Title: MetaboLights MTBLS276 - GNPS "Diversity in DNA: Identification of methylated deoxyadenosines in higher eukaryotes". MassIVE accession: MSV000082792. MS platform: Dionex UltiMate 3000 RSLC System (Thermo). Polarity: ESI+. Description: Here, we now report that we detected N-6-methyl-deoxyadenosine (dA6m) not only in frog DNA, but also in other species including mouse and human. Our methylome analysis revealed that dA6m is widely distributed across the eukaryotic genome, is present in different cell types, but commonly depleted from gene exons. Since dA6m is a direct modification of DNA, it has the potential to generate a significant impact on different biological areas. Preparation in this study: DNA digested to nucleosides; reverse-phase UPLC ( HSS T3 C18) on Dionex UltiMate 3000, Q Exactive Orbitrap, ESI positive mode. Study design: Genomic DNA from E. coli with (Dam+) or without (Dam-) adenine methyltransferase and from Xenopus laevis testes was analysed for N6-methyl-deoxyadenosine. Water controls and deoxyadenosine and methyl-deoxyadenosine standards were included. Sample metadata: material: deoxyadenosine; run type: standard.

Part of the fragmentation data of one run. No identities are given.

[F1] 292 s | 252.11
[234.029]=0.243
[232.928]=0.035
[228.915]=0.120
[224.044]=0.097
[221.209]=0.025
[216.018]=0.116
[211.977]=0.053
[210.970]=0.191
[210.027]=0.145
[207.036]=0.039
[206.034]=1.000
[197.118]=0.048
[193.086]=0.149
[188.023]=0.476
[187.986]=0.025
[182.031]=0.028
[180.959]=0.106
[178.039]=0.124
[162.948]=0.137
[158.013]=0.048
[152.047]=0.024
[148.977]=0.046
[146.081]=0.143
[144.981]=0.022
[140.003]=0.021
[130.966]=0.046
[109.101]=0.033
[104.071]=0.153
[98.984]=0.030
[97.997]=0.021
[97.991]=0.151
[84.959]=0.038
[69.034]=0.024
[59.049]=0.055
[57.070]=0.031
[56.965]=0.050

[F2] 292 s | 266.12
[242.907]=0.399
[228.014]=0.096
[224.897]=0.274
[224.045]=0.084
[220.906]=0.670
[219.984]=0.121
[219.092]=0.258
[207.065]=0.073
[207.037]=0.119
[206.033]=0.856
[202.895]=0.139
[178.039]=0.229
[164.050]=0.439
[150.078]=1.000
[144.063]=0.221
[139.075]=0.061
[133.086]=0.087
[123.117]=0.059
[122.164]=0.060
[118.086]=0.097
[98.983]=0.063
[96.879]=0.054
[95.086]=0.097
[89.060]=0.099
[84.959]=0.086
[56.072]=0.046

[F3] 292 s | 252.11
[246.924]=0.028
[234.028]=0.254
[228.914]=0.144
[224.044]=0.109
[216.018]=0.037
[211.977]=0.128
[210.969]=0.167
[210.027]=0.102
[207.036]=0.027
[206.033]=1.000
[204.104]=0.032
[200.918]=0.025
[197.117]=0.052
[193.086]=0.139
[188.023]=0.405
[182.032]=0.047
[180.959]=0.099
[178.039]=0.116
[175.111]=0.030
[170.012]=0.039
[163.075]=0.024
[162.949]=0.140
[160.028]=0.036
[158.012]=0.054
[148.977]=0.092
[146.081]=0.110
[140.002]=0.039
[137.096]=0.023
[130.966]=0.049
[104.071]=0.129
[98.984]=0.027
[97.991]=0.111
[84.960]=0.028
[59.049]=0.049
[56.965]=0.028

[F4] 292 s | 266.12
[242.907]=0.189
[238.915]=0.051
[237.909]=0.155
[224.897]=0.260
[224.045]=0.046
[220.906]=0.475
[219.984]=0.066
[219.092]=0.097
[219.013]=0.039
[206.033]=0.444
[203.023]=0.041
[202.896]=0.200
[179.042]=0.056
[178.039]=0.143
[164.050]=0.209
[160.028]=0.047
[150.077]=1.000
[144.063]=0.084
[133.086]=0.074
[118.087]=0.068
[95.085]=0.051
[89.060]=0.088
[84.960]=0.054
[73.028]=0.076

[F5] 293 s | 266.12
[242.907]=0.152
[237.910]=0.097
[224.897]=0.157
[224.043]=0.050
[220.906]=0.319
[219.985]=0.062
[219.092]=0.114
[207.037]=0.045
[206.884]=0.030
[206.034]=0.440
[202.895]=0.128
[178.039]=0.112
[164.050]=0.140
[160.028]=0.038
[150.077]=1.000
[144.063]=0.061
[133.086]=0.033
[102.141]=0.029
[89.060]=0.033
[84.960]=0.038
[73.028]=0.061
[67.044]=0.024
[57.983]=0.024
[57.070]=0.034

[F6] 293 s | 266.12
[255.321]=0.023
[242.907]=0.150
[238.916]=0.029
[237.994]=0.037
[237.909]=0.085
[228.016]=0.026
[224.896]=0.106
[220.906]=0.210
[219.983]=0.098
[219.092]=0.082
[207.037]=0.034
[206.886]=0.044
[206.034]=0.234
[202.895]=0.034
[188.022]=0.029
[182.060]=0.025
[178.039]=0.087
[164.050]=0.100
[151.081]=0.024
[150.077]=1.000
[144.063]=0.036
[133.086]=0.034
[99.044]=0.037
[89.060]=0.097
[84.959]=0.024
[73.028]=0.082
[59.974]=0.022

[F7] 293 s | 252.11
[234.028]=0.322
[228.914]=0.164
[224.044]=0.110
[216.018]=0.123
[212.003]=0.030
[211.976]=0.119
[210.969]=0.208
[210.027]=0.102
[206.033]=1.000
[204.104]=0.032
[196.049]=0.024
[193.086]=0.135
[188.023]=0.486
[182.031]=0.043
[180.959]=0.097
[178.039]=0.085
[164.022]=0.027
[162.949]=0.143
[160.028]=0.045
[158.012]=0.051
[148.977]=0.048
[148.078]=0.033
[146.081]=0.095
[143.996]=0.029
[140.002]=0.042
[130.966]=0.045
[128.071]=0.028
[104.070]=0.126
[100.075]=0.026
[97.991]=0.134
[84.960]=0.036
[81.070]=0.024
[59.049]=0.049
[57.070]=0.029
[56.965]=0.029
[56.050]=0.029

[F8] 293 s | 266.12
[242.907]=0.090
[238.915]=0.025
[237.909]=0.085
[224.897]=0.091
[220.906]=0.167
[219.984]=0.039
[219.092]=0.067
[207.037]=0.039
[207.019]=0.020
[206.033]=0.248
[202.896]=0.099
[178.039]=0.063
[164.050]=0.099
[150.077]=1.000
[144.063]=0.030
[133.086]=0.028
[118.086]=0.029
[99.044]=0.087
[89.060]=0.075
[73.028]=0.039
[57.070]=0.025

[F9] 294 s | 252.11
[234.028]=0.335
[228.979]=0.027
[228.915]=0.167
[228.894]=0.026
[224.045]=0.064
[216.018]=0.053
[213.144]=0.028
[211.977]=0.146
[210.969]=0.227
[210.027]=0.114
[207.037]=0.032
[206.034]=1.000
[204.104]=0.031
[200.919]=0.108
[197.117]=0.100
[193.086]=0.196
[188.023]=0.487
[180.959]=0.061
[178.039]=0.105
[175.076]=0.025
[162.948]=0.124
[160.027]=0.029
[158.012]=0.030
[148.977]=0.041
[148.077]=0.053
[146.081]=0.167
[130.966]=0.048
[123.081]=0.035
[116.002]=0.035
[109.102]=0.029
[104.071]=0.178
[101.082]=0.028
[98.984]=0.032
[97.991]=0.119
[59.049]=0.060
[56.965]=0.034

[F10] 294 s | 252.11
[234.028]=0.317
[228.914]=0.161
[224.045]=0.114
[216.018]=0.094
[211.977]=0.130
[210.970]=0.210
[210.904]=0.033
[210.027]=0.150
[207.037]=0.037
[206.034]=1.000
[193.086]=0.155
[189.026]=0.038
[189.008]=0.023
[188.023]=0.443
[182.032]=0.029
[180.959]=0.103
[178.038]=0.127
[170.014]=0.024
[162.948]=0.187
[160.027]=0.026
[158.012]=0.099
[148.977]=0.102
[148.078]=0.039
[146.081]=0.105
[130.967]=0.061
[128.072]=0.023
[118.086]=0.026
[109.101]=0.023
[104.070]=0.130
[98.984]=0.026
[97.991]=0.152
[84.960]=0.047
[59.049]=0.102
[57.070]=0.037
[56.965]=0.101

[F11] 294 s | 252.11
[234.028]=0.301
[228.913]=0.173
[224.045]=0.084
[216.018]=0.101
[211.977]=0.140
[211.083]=0.033
[210.969]=0.273
[210.027]=0.151
[207.037]=0.034
[206.033]=1.000
[204.104]=0.042
[200.919]=0.041
[197.116]=0.036
[193.086]=0.139
[188.023]=0.408
[180.960]=0.047
[180.910]=0.023
[178.039]=0.120
[164.021]=0.029
[162.948]=0.123
[158.013]=0.048
[148.977]=0.119
[146.081]=0.133
[139.039]=0.033
[130.966]=0.044
[125.986]=0.024
[104.070]=0.162
[98.984]=0.027
[97.991]=0.047
[95.085]=0.032
[84.960]=0.049
[60.081]=0.028
[59.049]=0.050
[56.965]=0.021

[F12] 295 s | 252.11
[234.028]=0.284
[228.915]=0.121
[224.044]=0.091
[216.018]=0.034
[211.977]=0.099
[210.970]=0.177
[210.026]=0.116
[206.033]=1.000
[200.919]=0.035
[197.117]=0.043
[193.086]=0.200
[188.023]=0.436
[182.032]=0.030
[180.959]=0.032
[179.107]=0.024
[178.039]=0.050
[162.948]=0.143
[158.012]=0.043
[148.977]=0.120
[146.081]=0.136
[130.966]=0.046
[128.070]=0.022
[113.060]=0.027
[104.071]=0.106
[101.060]=0.031
[98.984]=0.028
[98.978]=0.022
[97.991]=0.109
[97.927]=0.023
[84.960]=0.045
[59.049]=0.091
[57.070]=0.021
[56.965]=0.032

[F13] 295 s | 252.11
[234.028]=0.280
[228.914]=0.118
[224.044]=0.047
[216.018]=0.097
[211.977]=0.119
[210.969]=0.195
[210.026]=0.169
[206.870]=0.024
[206.033]=1.000
[204.105]=0.031
[197.117]=0.091
[193.086]=0.179
[192.960]=0.030
[191.107]=0.032
[189.007]=0.041
[188.023]=0.411
[182.032]=0.095
[180.959]=0.039
[178.039]=0.158
[162.948]=0.130
[158.012]=0.094
[148.977]=0.043
[146.081]=0.092
[139.001]=0.022
[138.080]=0.023
[130.966]=0.041
[123.081]=0.021
[116.002]=0.022
[107.086]=0.021
[104.071]=0.141
[98.984]=0.024
[97.991]=0.132
[84.960]=0.056
[60.081]=0.027
[59.049]=0.109
[56.965]=0.043

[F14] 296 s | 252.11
[234.029]=0.267
[232.928]=0.024
[228.915]=0.123
[224.044]=0.096
[216.018]=0.045
[211.977]=0.113
[211.927]=0.028
[210.970]=0.189
[210.026]=0.135
[207.037]=0.027
[206.033]=1.000
[197.117]=0.097
[195.100]=0.026
[193.085]=0.166
[188.023]=0.400
[180.959]=0.101
[178.039]=0.123
[162.948]=0.123
[160.028]=0.031
[158.012]=0.040
[148.977]=0.132
[148.077]=0.035
[146.081]=0.102
[141.054]=0.026
[130.966]=0.085
[128.071]=0.053
[113.059]=0.033
[104.070]=0.053
[97.991]=0.112
[95.086]=0.035
[84.960]=0.046
[69.034]=0.023
[60.081]=0.024
[59.049]=0.102
[57.070]=0.025
[56.965]=0.022

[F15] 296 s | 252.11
[246.925]=0.038
[234.028]=0.215
[228.914]=0.153
[224.045]=0.132
[216.017]=0.029
[211.977]=0.123
[210.969]=0.223
[210.026]=0.101
[209.117]=0.029
[207.037]=0.031
[206.034]=1.000
[205.040]=0.034
[204.105]=0.029
[197.117]=0.048
[195.101]=0.037
[193.086]=0.203
[189.006]=0.034
[188.023]=0.541
[182.032]=0.045
[180.959]=0.087
[178.039]=0.133
[162.948]=0.141
[158.013]=0.052
[149.095]=0.030
[148.977]=0.104
[148.078]=0.042
[146.081]=0.134
[130.966]=0.056
[123.081]=0.029
[104.071]=0.136
[97.991]=0.136
[91.054]=0.037
[84.960]=0.063
[59.049]=0.110
[57.070]=0.030
[56.965]=0.028

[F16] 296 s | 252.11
[234.028]=0.253
[228.915]=0.120
[224.044]=0.089
[216.018]=0.043
[211.977]=0.052
[210.969]=0.205
[210.026]=0.115
[207.038]=0.030
[206.034]=1.000
[193.086]=0.228
[188.023]=0.435
[182.031]=0.033
[180.959]=0.086
[178.039]=0.119
[162.948]=0.110
[158.997]=0.033
[158.012]=0.038
[148.977]=0.046
[146.081]=0.051
[137.900]=0.023
[130.967]=0.032
[128.070]=0.037
[121.101]=0.022
[104.071]=0.095
[98.984]=0.023
[97.991]=0.141
[95.085]=0.035
[84.960]=0.032
[69.070]=0.021
[59.049]=0.055
[57.070]=0.022
[56.965]=0.027

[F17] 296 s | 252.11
[234.028]=0.235
[228.915]=0.147
[224.044]=0.091
[212.001]=0.023
[211.978]=0.102
[210.970]=0.253
[210.026]=0.167
[206.034]=1.000
[197.118]=0.040
[193.086]=0.278
[189.006]=0.026
[188.023]=0.448
[187.987]=0.042
[182.032]=0.082
[180.958]=0.047
[178.039]=0.033
[167.106]=0.026
[162.948]=0.092
[160.029]=0.035
[158.012]=0.053
[148.976]=0.104
[148.077]=0.030
[146.081]=0.091
[130.966]=0.031
[128.070]=0.026
[116.002]=0.027
[112.889]=0.021
[104.071]=0.109
[97.991]=0.114
[95.086]=0.040
[84.959]=0.078
[60.081]=0.022
[59.049]=0.099
[56.965]=0.026

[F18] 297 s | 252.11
[234.029]=0.327
[228.915]=0.130
[224.044]=0.106
[216.018]=0.054
[211.978]=0.152
[210.968]=0.219
[210.027]=0.166
[206.034]=1.000
[197.117]=0.038
[196.049]=0.034
[195.103]=0.035
[193.086]=0.329
[189.009]=0.033
[188.023]=0.378
[182.031]=0.052
[180.959]=0.109
[178.039]=0.115
[164.019]=0.030
[162.948]=0.132
[160.028]=0.036
[158.013]=0.038
[148.977]=0.124
[146.082]=0.058
[130.967]=0.116
[128.070]=0.028
[123.081]=0.033
[116.002]=0.039
[109.101]=0.027
[104.070]=0.131
[97.991]=0.104
[95.086]=0.034
[91.055]=0.032
[84.960]=0.053
[69.034]=0.039
[59.049]=0.060
[56.965]=0.030

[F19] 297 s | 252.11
[234.028]=0.258
[228.915]=0.122
[224.044]=0.093
[216.017]=0.038
[211.977]=0.128
[210.970]=0.159
[210.027]=0.137
[207.036]=0.031
[206.033]=1.000
[204.104]=0.029
[197.118]=0.048
[193.086]=0.274
[188.023]=0.480
[182.031]=0.033
[180.958]=0.047
[178.039]=0.142
[162.948]=0.121
[158.997]=0.028
[158.012]=0.039
[148.977]=0.088
[146.081]=0.079
[140.987]=0.037
[130.966]=0.031
[125.986]=0.030
[123.080]=0.027
[104.071]=0.172
[103.858]=0.026
[98.984]=0.027
[97.991]=0.159
[97.065]=0.026
[95.086]=0.025
[84.960]=0.036
[81.070]=0.034
[59.049]=0.059
[57.070]=0.035
[56.965]=0.032

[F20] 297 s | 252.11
[246.922]=0.038
[234.028]=0.280
[228.915]=0.168
[224.044]=0.061
[218.930]=0.028
[216.018]=0.045
[211.977]=0.146
[210.969]=0.230
[210.026]=0.154
[206.034]=1.000
[204.105]=0.039
[196.049]=0.032
[195.101]=0.029
[193.086]=0.332
[188.023]=0.459
[182.032]=0.057
[180.959]=0.054
[178.039]=0.116
[162.948]=0.110
[160.028]=0.038
[158.012]=0.053
[149.096]=0.030
[148.977]=0.060
[148.077]=0.033
[146.081]=0.135
[145.975]=0.028
[130.967]=0.053
[123.081]=0.028
[104.070]=0.167
[98.984]=0.058
[97.991]=0.122
[84.960]=0.051
[69.034]=0.034
[59.049]=0.054
[57.070]=0.037
[56.965]=0.045

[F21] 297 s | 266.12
[242.907]=0.043
[220.906]=0.085
[219.984]=0.029
[206.033]=0.129
[202.895]=0.031
[164.049]=0.056
[151.081]=0.033
[150.077]=1.000
[144.063]=0.033
[117.055]=0.177
[99.044]=0.037

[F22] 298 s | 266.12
[242.907]=0.032
[224.896]=0.047
[220.906]=0.076
[219.092]=0.030
[206.034]=0.114
[178.039]=0.029
[164.050]=0.064
[151.081]=0.046
[150.077]=1.000
[144.063]=0.035
[117.055]=0.160
[89.060]=0.035

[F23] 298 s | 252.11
[234.028]=0.233
[228.914]=0.157
[224.045]=0.088
[216.018]=0.032
[211.977]=0.128
[210.970]=0.198
[210.027]=0.096
[206.033]=1.000
[204.105]=0.025
[197.118]=0.099
[196.049]=0.031
[193.086]=0.307
[189.026]=0.027
[189.007]=0.035
[188.023]=0.444
[187.986]=0.032
[182.032]=0.051
[180.959]=0.049
[178.038]=0.157
[170.012]=0.036
[162.949]=0.126
[160.028]=0.031
[158.013]=0.083
[148.978]=0.075
[146.081]=0.130
[140.002]=0.029
[130.967]=0.048
[125.986]=0.034
[104.070]=0.114
[98.984]=0.028
[97.991]=0.136
[84.960]=0.041
[81.070]=0.029
[59.049]=0.127
[57.070]=0.024
[56.965]=0.038

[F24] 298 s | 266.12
[242.906]=0.056
[224.897]=0.030
[220.906]=0.070
[219.984]=0.030
[219.092]=0.039
[206.033]=0.110
[202.896]=0.042
[178.039]=0.043
[164.050]=0.038
[151.080]=0.038
[150.077]=1.000
[144.063]=0.034
[117.055]=0.161
[99.044]=0.041
[89.060]=0.031
[73.028]=0.032

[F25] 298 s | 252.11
[234.029]=0.256
[228.915]=0.116
[224.045]=0.059
[216.018]=0.046
[211.977]=0.168
[210.969]=0.246
[210.027]=0.130
[207.037]=0.042
[206.034]=1.000
[204.104]=0.047
[200.919]=0.028
[197.116]=0.055
[195.102]=0.036
[193.086]=0.337
[189.026]=0.042
[189.007]=0.041
[188.023]=0.385
[187.028]=0.040
[182.031]=0.103
[180.959]=0.063
[178.039]=0.121
[162.948]=0.191
[158.996]=0.041
[158.012]=0.060
[148.977]=0.037
[148.077]=0.036
[146.081]=0.108
[130.967]=0.038
[125.987]=0.029
[104.071]=0.159
[97.992]=0.056
[87.044]=0.033
[84.960]=0.047
[59.049]=0.136
[57.070]=0.029
[56.965]=0.031

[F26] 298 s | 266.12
[242.907]=0.038
[224.896]=0.042
[220.905]=0.073
[206.034]=0.106
[202.896]=0.029
[178.039]=0.029
[164.050]=0.052
[150.077]=1.000
[144.063]=0.031
[117.054]=0.156
[99.044]=0.033
[89.059]=0.034
[84.959]=0.025

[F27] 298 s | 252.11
[246.925]=0.050
[234.029]=0.303
[228.980]=0.037
[228.914]=0.137
[224.044]=0.060
[216.018]=0.057
[211.978]=0.142
[210.969]=0.277
[210.027]=0.149
[206.034]=1.000
[197.118]=0.101
[193.086]=0.274
[189.007]=0.034
[188.023]=0.562
[187.030]=0.040
[182.031]=0.059
[180.959]=0.048
[178.039]=0.117
[162.949]=0.196
[158.013]=0.048
[148.978]=0.096
[148.077]=0.051
[146.081]=0.176
[143.997]=0.037
[130.966]=0.066
[128.070]=0.035
[121.101]=0.034
[104.070]=0.177
[98.984]=0.033
[97.991]=0.158
[84.960]=0.042
[83.086]=0.033
[81.069]=0.036
[59.049]=0.145
[57.070]=0.047
[56.965]=0.041

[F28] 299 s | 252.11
[238.105]=0.026
[234.028]=0.234
[229.043]=0.026
[228.914]=0.134
[224.045]=0.086
[216.018]=0.030
[211.977]=0.049
[210.969]=0.213
[210.027]=0.059
[207.037]=0.032
[206.034]=1.000
[197.117]=0.055
[193.087]=0.149
[189.007]=0.041
[188.023]=0.375
[187.987]=0.030
[187.029]=0.036
[182.032]=0.035
[180.959]=0.092
[178.039]=0.112
[164.022]=0.032
[162.948]=0.099
[160.027]=0.025
[158.012]=0.036
[148.977]=0.126
[146.081]=0.098
[139.114]=0.026
[130.967]=0.044
[116.002]=0.037
[104.071]=0.027
[98.984]=0.027
[97.991]=0.089
[92.860]=0.025
[84.960]=0.051
[81.070]=0.025
[59.049]=0.101

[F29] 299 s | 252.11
[234.028]=0.296
[228.915]=0.056
[224.044]=0.046
[211.978]=0.135
[211.029]=0.030
[210.970]=0.169
[210.028]=0.112
[207.037]=0.048
[206.034]=1.000
[193.085]=0.208
[188.023]=0.406
[182.031]=0.060
[180.958]=0.060
[178.039]=0.061
[162.948]=0.121
[158.013]=0.042
[150.078]=0.091
[149.096]=0.030
[148.977]=0.055
[146.081]=0.116
[140.002]=0.040
[136.062]=0.029
[130.966]=0.088
[113.060]=0.030
[104.071]=0.058
[101.060]=0.030
[97.991]=0.051
[95.968]=0.026
[95.085]=0.023
[84.959]=0.042
[69.033]=0.040
[59.049]=0.110
[57.070]=0.022
[56.965]=0.043
[55.055]=0.021

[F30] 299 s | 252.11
[246.924]=0.051
[234.028]=0.300
[229.276]=0.038
[228.914]=0.082
[224.116]=0.044
[224.044]=0.070
[216.018]=0.051
[211.978]=0.085
[210.969]=0.214
[210.026]=0.078
[206.033]=1.000
[197.117]=0.090
[193.086]=0.202
[188.023]=0.484
[182.031]=0.060
[180.958]=0.039
[178.039]=0.158
[150.078]=0.221
[148.977]=0.064
[146.081]=0.074
[140.002]=0.045
[136.062]=0.208
[130.966]=0.058
[97.991]=0.073
[71.038]=0.035
[69.033]=0.031
[59.049]=0.083
[57.070]=0.029
[56.965]=0.031
